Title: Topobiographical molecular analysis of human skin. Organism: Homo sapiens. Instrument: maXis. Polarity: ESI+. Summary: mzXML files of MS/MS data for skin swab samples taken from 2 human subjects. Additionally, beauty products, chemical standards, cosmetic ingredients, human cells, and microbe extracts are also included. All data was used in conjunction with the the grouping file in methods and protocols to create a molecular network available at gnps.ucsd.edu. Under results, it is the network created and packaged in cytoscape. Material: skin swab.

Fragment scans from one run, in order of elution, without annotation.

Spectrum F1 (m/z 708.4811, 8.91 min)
119.082 4
133.103 4
147.112 4
251.046 4
307.113 5
337.102 4
365.133 100
365.753 4
366.136 34
383.137 24
384.146 5
439.200 12
440.211 6
495.262 9
607.376 4
663.446 15
664.456 13
665.460 9
705.471 5
705.514 5
706.500 4
706.621 9

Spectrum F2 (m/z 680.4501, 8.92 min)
147.121 3
251.044 6
261.108 9
327.075 21
328.079 5
337.103 27
338.105 8
365.133 60
366.137 21
367.142 4
383.139 34
384.142 7
385.142 3
439.199 32
440.204 8
495.263 15
607.385 12
608.393 3
663.451 100
664.455 32
665.460 11

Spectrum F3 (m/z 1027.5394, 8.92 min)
243.100 3
365.134 100
366.137 33
367.140 5
495.262 5
664.451 3
685.433 12
686.436 5
687.438 3

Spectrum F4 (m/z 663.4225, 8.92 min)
149.133 10
241.196 10
251.045 16
283.261 11
289.242 9
327.075 100
328.085 24
337.095 14
363.173 15
365.133 15
383.137 95
383.313 10
384.140 17
439.202 44
450.444 12
495.275 16
551.328 30
569.905 10
607.386 49
608.392 45
661.404 11
661.462 10

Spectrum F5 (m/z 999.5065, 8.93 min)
337.103 100
338.104 25
663.447 4
664.456 4
685.433 14
686.435 4
687.446 3

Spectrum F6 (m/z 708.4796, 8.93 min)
125.094 5
163.070 5
251.047 9
327.076 12
365.133 100
366.139 20
367.143 6
383.137 21
384.145 6
439.199 23
440.203 11
441.205 4
495.263 9
496.270 12
497.271 4
607.386 6
663.450 19
664.456 17
665.464 4
666.456 4
705.482 4
705.625 4

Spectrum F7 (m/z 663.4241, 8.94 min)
132.094 13
233.172 10
251.045 31
261.101 10
269.250 15
283.263 12
307.105 14
327.077 100
328.081 23
365.135 32
376.258 12
383.138 57
384.146 36
388.281 12
439.204 50
440.205 19
495.265 12
496.265 11
551.326 21
607.387 76
608.391 45
661.482 23

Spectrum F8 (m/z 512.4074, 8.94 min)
99.041 13
101.057 7
119.088 11
121.069 6
123.116 5
129.050 10
131.083 5
133.099 9
134.103 5
147.114 9
148.123 6
151.106 6
157.101 7
165.126 5
175.016 5
175.106 12
193.120 32
194.131 9
195.132 9
203.183 7
211.132 100
212.133 23

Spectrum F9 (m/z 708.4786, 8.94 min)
188.157 3
323.181 3
327.075 21
328.084 4
365.134 100
366.137 20
367.141 4
383.140 22
384.144 10
439.200 25
440.202 8
441.293 4
495.260 13
496.275 7
497.265 4
663.453 22
664.457 14
665.446 3
705.457 3
706.619 4

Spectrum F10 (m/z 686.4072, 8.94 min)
93.072 69
177.123 75
186.136 83
220.094 72
253.209 61
267.154 100
268.157 78
277.211 64
300.287 64
349.258 72
365.142 75
384.145 75
385.141 67
411.291 61
413.253 64
441.205 94
517.357 69
569.389 64
609.386 61
611.911 61
666.456 64
682.592 64

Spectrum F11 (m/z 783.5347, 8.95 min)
115.111 6
117.088 9
173.152 11
174.155 5
175.133 3
231.198 4
365.133 100
366.136 20
367.139 5
441.291 3
773.083 3
780.593 53
781.095 63
781.462 3
781.594 39

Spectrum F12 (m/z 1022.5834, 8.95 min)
127.119 3
163.072 5
193.128 3
243.098 5
343.152 4
365.134 100
366.136 14
383.140 6
439.202 16
440.205 6
495.265 49
496.266 8
551.329 13
663.451 25
664.455 14
665.462 5
680.486 4
685.432 13

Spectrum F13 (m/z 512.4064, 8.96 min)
99.040 11
113.057 7
119.086 14
129.054 13
133.098 11
147.115 8
151.111 7
165.130 7
175.016 7
175.110 26
193.124 34
195.135 15
211.133 100
212.134 16
213.142 7
271.226 7
285.251 7
365.137 12
452.269 7
465.386 7
510.357 7
510.403 8

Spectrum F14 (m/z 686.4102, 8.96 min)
115.036 62
116.113 60
117.086 57
157.123 97
175.131 57
214.150 65
235.157 57
267.156 90
281.239 60
297.243 65
311.234 65
381.230 62
385.146 62
391.311 60
441.218 78
517.381 70
608.385 67
665.461 100
666.465 67
683.569 67
684.502 80
684.562 60

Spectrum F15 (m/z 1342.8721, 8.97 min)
309.277 11
403.241 10
439.200 12
495.266 45
496.271 31
551.327 30
552.328 21
553.318 17
607.388 100
608.393 28
609.397 10
663.453 100
664.455 49
665.468 15
666.458 11
680.477 46
681.478 13
685.431 59
685.513 10
686.440 15
1326.874 12
1327.934 10

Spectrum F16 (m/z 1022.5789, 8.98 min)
163.073 5
343.149 4
365.134 100
366.138 9
383.139 3
439.201 9
495.262 20
496.266 9
551.328 7
552.335 5
607.388 4
663.452 36
664.453 14
665.454 5
680.474 3
685.433 11

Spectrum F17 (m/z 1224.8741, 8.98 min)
143.094 7
172.218 7
211.172 7
267.119 8
305.169 14
307.259 8
309.276 100
310.278 16
311.292 11
367.188 8
560.372 7
561.411 23
561.485 8
563.434 12
563.480 8
565.484 9
567.420 8
696.488 7
808.396 7
939.099 7
1220.857 9
1222.938 7

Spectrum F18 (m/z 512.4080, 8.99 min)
99.042 11
100.046 9
101.056 7
107.086 9
113.055 7
119.090 9
125.058 8
130.056 7
147.111 13
175.110 24
177.085 7
193.121 24
204.156 10
211.130 100
240.225 7
269.238 7
301.142 7
337.094 9
384.224 7
465.375 11
479.407 7
498.388 12

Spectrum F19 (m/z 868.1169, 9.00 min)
115.109 76
169.199 34
173.151 61
174.138 40
250.221 29
255.231 100
299.237 34
309.276 26
337.107 47
365.135 46
382.309 28
427.362 28
441.286 28
480.373 28
491.818 28
685.456 33
809.441 40
858.678 31
859.138 30
864.599 36
864.708 42
866.221 37

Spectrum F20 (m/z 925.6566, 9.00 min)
173.152 18
231.194 11
233.175 11
261.108 100
262.111 25
267.157 11
309.272 34
365.133 12
429.288 11
473.360 18
505.387 11
613.473 10
685.429 27
686.440 10
887.604 11
922.005 46
922.428 13
922.763 22
923.003 30
923.553 28
923.643 16
923.684 10

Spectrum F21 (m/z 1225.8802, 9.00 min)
123.118 7
156.138 6
214.109 6
225.169 6
248.232 6
259.149 6
296.256 6
305.176 9
309.277 100
310.279 31
354.293 8
365.130 8
391.943 6
495.280 8
562.413 12
562.446 7
563.427 13
592.028 6
633.451 7
663.447 14
686.433 9
1223.893 8

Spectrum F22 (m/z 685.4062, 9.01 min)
177.112 20
186.999 26
233.170 24
270.260 22
272.198 20
303.894 20
317.172 20
321.242 20
327.075 29
328.078 42
337.104 28
342.923 24
383.138 30
384.140 27
385.150 22
439.204 23
441.210 33
608.387 26
664.451 97
665.455 100
666.466 28
682.559 22

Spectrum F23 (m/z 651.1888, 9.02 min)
121.060 3
133.085 3
160.125 4
203.149 3
227.130 3
232.119 3
233.080 4
251.235 4
255.228 3
322.369 4
337.101 100
338.106 23
339.103 7
340.105 5
400.901 3
573.422 4
647.452 5
648.579 4
648.923 4
649.438 11
649.478 4
649.537 6

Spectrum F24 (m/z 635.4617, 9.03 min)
115.109 20
173.157 51
207.169 16
241.215 24
254.190 18
283.261 42
284.262 35
293.167 37
307.258 17
328.254 17
337.104 100
365.135 20
626.970 74
627.478 31
627.972 24
628.474 17
628.985 20
632.527 17
632.577 49
633.471 31
633.534 29
633.583 30

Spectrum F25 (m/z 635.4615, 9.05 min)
115.109 26
117.089 45
173.152 67
231.192 25
232.195 15
269.719 31
283.260 33
284.265 22
298.734 23
325.200 19
337.100 57
626.969 100
627.476 77
627.973 19
628.473 21
629.453 28
629.950 25
630.455 17
632.581 37
633.120 16
633.430 16
633.587 31

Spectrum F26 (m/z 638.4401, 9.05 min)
115.109 13
173.152 20
175.131 8
231.193 7
233.173 9
269.716 8
270.214 7
289.235 7
298.735 10
301.214 9
325.197 9
337.103 17
385.231 7
453.384 10
621.597 10
626.970 24
627.472 40
628.470 7
629.453 13
635.485 100
635.990 57
636.489 49

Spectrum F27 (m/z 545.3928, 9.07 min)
109.101 59
111.066 43
127.146 45
151.072 100
164.105 41
182.119 53
186.861 43
189.162 39
222.145 53
261.146 67
267.161 43
270.250 43
281.251 43
283.256 33
302.206 47
321.104 39
331.989 39
333.204 45
337.103 61
338.095 35
356.298 41
435.257 37

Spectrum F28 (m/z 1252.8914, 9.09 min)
115.108 58
173.154 100
229.013 44
231.191 38
233.184 53
238.285 40
289.238 36
307.178 40
317.221 56
470.261 45
526.414 45
538.539 38
567.387 47
573.417 51
599.432 36
603.529 36
622.485 47
745.434 40
812.301 40
969.351 44
1137.775 40
1235.952 42

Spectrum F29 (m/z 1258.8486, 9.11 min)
115.109 23
173.148 40
232.899 22
233.081 27
309.263 27
313.265 23
317.201 22
332.174 22
413.891 39
435.254 23
447.268 23
587.303 22
624.477 23
745.573 22
748.488 23
1035.679 26
1047.756 38
1253.947 86
1254.947 83
1255.961 100
1256.920 22
1256.969 27

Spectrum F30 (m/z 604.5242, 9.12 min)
129.049 9
141.116 9
167.142 9
213.177 9
217.119 9
227.200 31
233.114 14
255.229 68
261.107 23
262.108 17
267.158 9
269.245 100
270.246 16
289.191 9
299.289 9
314.279 9
329.325 11
365.133 84
366.138 19
397.385 13
401.240 9
587.520 36

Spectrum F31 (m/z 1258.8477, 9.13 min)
107.084 18
115.113 28
123.085 13
163.146 14
242.842 16
251.122 15
291.213 13
307.262 16
317.197 19
337.100 13
413.369 15
502.774 15
637.310 14
773.546 15
888.997 16
1056.506 14
1074.789 14
1253.958 58
1254.951 100
1255.851 21
1255.962 81
1256.953 32

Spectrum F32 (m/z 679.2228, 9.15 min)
109.057 3
199.081 3
232.978 4
278.112 3
283.147 25
284.148 4
335.053 4
336.966 55
337.970 12
364.986 100
365.989 18
366.988 4
382.984 4
383.991 3
676.246 4
676.333 5
677.188 4
677.334 3

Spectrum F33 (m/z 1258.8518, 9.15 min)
107.922 19
115.070 17
183.055 19
231.105 19
249.047 18
263.150 17
289.061 17
347.697 19
351.090 18
364.983 22
403.047 18
423.149 24
483.155 17
489.190 17
553.102 17
856.492 18
1253.451 51
1254.441 100
1255.428 64
1256.373 35
1256.455 28
1257.188 26

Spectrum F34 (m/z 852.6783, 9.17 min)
111.029 8
120.965 8
173.012 7
174.988 12
175.883 7
218.878 12
220.867 8
283.034 100
284.040 15
364.836 9
396.933 7
407.835 9
470.961 7
535.997 7
591.026 8
616.945 7
717.047 8
849.021 17
850.018 13
850.791 10
850.948 11
851.045 9

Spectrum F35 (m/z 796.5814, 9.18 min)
116.993 14
163.005 8
173.013 15
178.924 8
199.008 12
227.016 100
228.018 23
255.023 21
323.026 10
336.831 30
338.832 9
364.843 20
365.844 9
385.904 7
439.025 7
509.051 11
632.947 8
778.966 9
792.939 17
794.015 9
794.957 17
794.992 8

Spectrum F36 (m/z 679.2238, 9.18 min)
283.033 13
284.037 3
336.834 35
337.836 13
364.840 100
365.842 26
366.845 4
382.831 3
663.923 4
674.960 4
676.065 5
677.020 4
677.068 7

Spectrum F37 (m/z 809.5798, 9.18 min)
115.018 9
116.994 10
173.013 16
231.006 18
268.953 7
283.035 68
284.037 20
336.830 9
342.871 10
342.902 9
364.841 100
365.845 22
366.858 7
393.756 7
534.898 9
537.056 9
804.943 9
805.461 7
805.940 7
806.874 8
807.938 8
808.039 34

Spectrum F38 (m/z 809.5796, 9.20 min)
98.962 4
162.906 4
173.015 13
174.987 6
231.005 6
232.992 6
250.895 4
283.033 44
284.038 13
290.983 4
309.021 7
336.831 5
352.792 4
364.841 100
365.842 19
464.986 5
468.949 4
805.993 8
806.033 4
806.890 9
806.982 5
808.036 28

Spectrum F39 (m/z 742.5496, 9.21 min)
104.983 15
207.049 14
250.052 16
260.891 21
262.041 100
263.035 16
280.031 16
309.026 26
336.833 24
337.831 12
486.915 14
544.062 24
545.070 31
562.068 90
563.068 28
564.070 13
723.989 67
724.991 31
725.999 18
738.995 17
739.297 12
740.974 19

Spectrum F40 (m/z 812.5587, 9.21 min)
115.017 6
116.994 13
157.002 4
227.014 5
283.035 18
284.038 8
364.840 100
365.844 20
366.850 6
368.964 5
370.927 6
468.951 4
775.274 5
808.031 8
808.962 39
809.034 11
809.471 40
809.969 14
810.473 13
810.820 5
810.966 7
811.028 6

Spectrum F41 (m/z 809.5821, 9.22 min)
115.019 8
116.994 8
173.012 19
227.018 6
231.004 10
232.989 8
255.023 10
283.035 82
284.038 10
342.878 7
359.885 15
364.842 100
365.842 15
366.849 14
370.944 6
468.951 9
804.938 6
805.938 6
806.925 7
807.025 6
807.935 9
808.033 38

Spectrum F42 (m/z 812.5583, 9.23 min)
115.017 15
116.994 15
173.012 20
174.990 13
227.015 6
231.014 10
260.024 7
283.036 32
284.040 9
289.001 8
337.832 7
364.841 100
365.843 50
366.847 9
808.030 18
808.968 76
809.032 19
809.461 60
809.881 8
809.959 45
810.467 12
810.967 11

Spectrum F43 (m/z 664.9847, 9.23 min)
107.879 13
116.026 11
227.023 11
241.003 10
250.049 11
269.030 23
324.932 21
325.949 18
336.831 16
364.843 42
380.012 11
539.505 11
655.982 12
656.489 16
660.918 16
661.081 11
661.299 12
661.624 11
662.062 27
663.017 67
663.473 15
664.975 100

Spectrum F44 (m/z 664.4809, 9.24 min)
115.019 9
116.996 8
173.014 13
231.010 11
232.986 8
269.027 21
283.033 9
324.932 7
364.840 27
395.055 8
397.051 7
655.471 20
655.966 10
656.470 8
657.934 8
660.923 12
660.996 15
661.088 10
661.951 7
661.992 16
662.953 11
664.475 100

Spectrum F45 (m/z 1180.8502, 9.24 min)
95.008 6
132.975 5
186.890 3
200.947 3
218.943 4
261.927 3
309.028 100
310.032 26
311.033 4
336.831 3
411.038 3
644.953 4
946.838 3

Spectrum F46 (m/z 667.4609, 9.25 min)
99.001 7
115.016 12
116.996 9
118.002 6
173.014 33
174.016 11
231.006 7
324.934 6
336.836 7
364.839 21
655.468 10
655.970 20
656.479 7
657.948 6
663.025 14
663.975 100
664.065 10
664.477 79
664.837 5
664.975 49
665.477 24
667.453 23

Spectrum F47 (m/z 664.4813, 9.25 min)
115.019 7
116.995 9
173.013 10
232.013 4
269.027 5
283.031 7
320.988 4
324.938 7
364.842 15
386.963 4
404.995 7
655.465 13
655.964 19
656.460 9
656.971 4
657.942 5
658.940 4
661.660 4
661.976 7
662.056 4
662.948 12
664.475 100

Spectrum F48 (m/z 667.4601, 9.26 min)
115.016 11
116.996 4
117.999 5
173.013 16
174.996 4
231.007 4
232.985 5
324.934 7
364.845 10
365.844 7
428.938 4
630.927 4
655.466 10
655.969 10
656.476 6
663.031 5
663.977 100
664.066 4
664.478 63
664.977 44
665.477 13
667.453 20

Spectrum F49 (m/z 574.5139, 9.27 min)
90.981 9
156.972 9
182.958 10
198.926 9
225.003 9
227.014 28
228.025 15
232.930 9
255.025 33
256.032 20
260.898 28
269.032 28
270.037 17
283.033 100
284.033 23
323.039 12
336.834 35
364.842 36
557.061 42
558.068 19
571.011 12
572.941 13

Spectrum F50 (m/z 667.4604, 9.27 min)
115.065 6
117.042 7
173.082 15
231.102 5
233.077 4
243.078 4
364.989 4
655.731 9
656.234 13
656.732 4
664.242 100
664.744 84
665.245 34
665.745 12

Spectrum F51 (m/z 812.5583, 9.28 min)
115.063 11
117.041 7
173.081 22
175.059 7
232.105 6
233.078 7
283.149 16
284.147 7
289.118 5
336.963 6
364.987 77
365.991 22
366.989 7
429.100 5
589.252 5
800.775 5
808.361 11
809.289 77
809.362 14
809.788 100
810.288 67
810.793 21

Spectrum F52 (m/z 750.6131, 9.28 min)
107.043 15
125.049 17
134.035 17
150.009 17
206.981 17
227.108 48
228.111 35
255.126 42
283.146 100
284.151 22
309.157 22
311.163 19
343.017 22
364.992 26
391.070 16
407.044 16
427.100 16
746.354 27
747.292 18
747.336 19
748.300 18
748.362 31

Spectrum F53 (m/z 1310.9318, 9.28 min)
115.067 60
117.044 60
165.856 32
173.080 100
177.036 32
201.794 43
251.071 42
364.991 37
365.989 32
407.044 38
503.089 32
524.052 40
527.329 48
544.290 33
597.204 37
648.265 33
670.195 33
733.223 33
793.351 35
799.055 33
872.184 37
889.072 37

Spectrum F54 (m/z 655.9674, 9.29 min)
115.111 27
117.095 29
173.152 100
174.157 42
175.131 33
175.159 38
231.194 38
233.176 47
243.175 37
289.236 32
298.738 28
307.258 36
309.278 70
327.762 42
337.102 67
338.108 72
339.112 30
345.239 28
379.247 30
380.251 32
401.228 78
411.360 76

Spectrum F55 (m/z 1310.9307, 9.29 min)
115.112 100
173.153 61
199.170 68
252.175 61
252.276 76
335.126 61
385.312 61
420.172 53
495.932 61
514.269 55
533.361 61
546.416 58
549.492 53
593.476 61
649.438 61
657.442 58
660.504 63
734.536 66
750.545 55
758.584 58
856.582 55
1230.864 61

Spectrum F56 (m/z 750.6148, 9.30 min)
121.099 16
133.087 21
147.113 16
227.199 45
228.205 18
255.227 26
269.242 20
270.253 26
283.263 100
284.266 31
309.275 22
310.288 16
337.105 24
359.244 16
365.138 25
366.136 15
493.425 15
747.508 20
747.573 20
747.612 21
747.649 28
748.661 40

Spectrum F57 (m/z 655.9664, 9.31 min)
115.065 45
173.082 100
231.100 47
232.105 19
233.080 23
241.099 19
267.044 18
270.109 25
289.120 23
291.103 25
299.122 24
309.154 50
330.098 17
336.966 18
337.966 31
347.139 19
357.138 19
361.086 20
379.092 19
401.066 52
652.271 20
653.263 25

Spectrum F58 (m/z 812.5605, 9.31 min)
115.064 11
117.043 10
173.083 16
175.063 8
231.101 3
233.079 8
283.146 11
284.149 8
336.974 4
364.988 63
365.990 21
366.991 3
429.111 3
499.138 9
808.363 7
809.288 81
809.789 100
810.288 61
810.792 28

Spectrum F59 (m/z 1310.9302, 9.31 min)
115.064 73
116.066 35
173.085 100
202.971 40
216.996 33
231.097 43
317.041 38
364.991 40
383.019 44
465.014 44
471.025 35
524.280 33
535.117 33
589.221 35
632.248 38
698.245 33
739.312 35
747.317 35
897.270 33
924.476 33
1285.568 40
1307.389 35

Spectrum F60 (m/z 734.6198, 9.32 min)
115.064 7
119.040 7
157.060 8
231.101 11
255.127 100
256.131 43
261.936 7
269.137 19
283.030 8
283.146 29
284.153 9
310.079 7
311.164 12
323.015 8
330.030 7
336.971 13
444.172 8
541.315 8
701.237 7
731.248 12
732.202 9
732.243 8

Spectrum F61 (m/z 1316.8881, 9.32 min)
123.892 33
133.047 39
159.044 39
173.086 38
212.079 36
275.058 35
291.052 30
307.139 36
347.042 32
429.120 30
520.155 33
585.233 32
607.219 32
615.219 30
635.194 30
635.574 35
719.125 32
913.316 32
1311.462 86
1312.464 88
1313.464 100
1314.461 68

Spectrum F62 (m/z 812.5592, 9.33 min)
115.064 11
117.044 9
173.082 16
174.085 3
175.060 5
231.101 6
233.078 4
283.145 15
284.150 8
336.964 6
364.985 34
365.988 12
499.135 10
808.360 5
809.287 99
809.347 7
809.788 100
810.289 59
810.790 23

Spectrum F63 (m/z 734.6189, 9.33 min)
95.045 8
112.039 7
115.066 7
119.036 11
143.029 7
146.047 7
169.048 7
171.010 7
188.042 7
235.066 7
243.082 7
255.125 100
256.129 25
272.144 7
283.149 44
284.154 12
336.968 7
345.063 7
364.987 16
389.048 7
590.244 10
634.235 7
